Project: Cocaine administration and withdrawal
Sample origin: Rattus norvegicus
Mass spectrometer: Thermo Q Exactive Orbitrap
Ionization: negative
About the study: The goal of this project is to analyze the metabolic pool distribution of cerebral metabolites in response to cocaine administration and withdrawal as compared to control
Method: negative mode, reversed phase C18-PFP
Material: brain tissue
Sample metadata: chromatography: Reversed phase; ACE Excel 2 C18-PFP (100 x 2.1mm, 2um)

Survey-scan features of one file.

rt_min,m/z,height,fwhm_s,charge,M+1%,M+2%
5.77,694.4,9.3e3,2,-,-,-
5.77,492.4,9.2e3,2,-,-,-
5.77,554.4,9.0e3,3,-,-,-
5.77,665.9,8.2e3,4,-,-,-
5.77,477.4,8.0e3,6,-,-,-
5.77,821.3,7.6e3,4,-,-,-
5.77,491.3,7.5e3,10,-,-,-
5.77,922.4,6.0e3,3,-,-,-
5.77,643.7,5.6e3,3,-,-,-
5.78,417.5,2.6e4,2,-,-,-
5.78,633.8,2.3e4,9,-,-,-
5.78,374.5,1.7e4,4,-,-,-
5.78,225.2,1.5e4,2,-,-,-
5.78,914.1,1.5e4,6,-,-,-
5.78,940.9,1.4e4,3,-,-,-
5.78,952.5,1.2e4,2,-,-,-
5.78,726.7,1.2e4,3,-,-,-
5.78,422.5,9.9e3,3,-,-,-
5.78,250.9,9.7e3,7,-,-,-
5.78,907.2,9.3e3,4,-,-,-
5.78,482.4,8.7e3,4,-,-,-
5.78,628.7,8.3e3,2,-,-,-
5.78,324.5,6.9e3,6,-,-,-
5.78,499.4,6.9e3,5,-,-,-
5.78,551.6,6.8e3,7,-,-,-
5.78,441.4,6.7e3,3,-,-,-
5.78,503.4,6.5e3,4,-,-,-
5.78,584.6,6.5e3,2,-,-,-
5.78,440.6,6.3e3,5,-,-,-
5.78,779.7,6.1e3,15,-,-,-
5.78,655.3,5.9e3,4,-,-,-
5.78,372.8,5.9e3,3,-,-,-
5.78,691.6,1.1e4,6,-,-,-
5.78,421.3,1.1e4,9,-,-,-
5.78,656.5,9.5e3,3,-,-,-
5.78,498.8,9.5e3,13,-,-,-
5.78,249.2,8.7e3,13,-,-,-
5.78,824.0,7.6e3,3,-,-,-
5.78,402.2,6.9e3,3,-,-,-
5.78,271.2,5.9e3,2,-,-,-
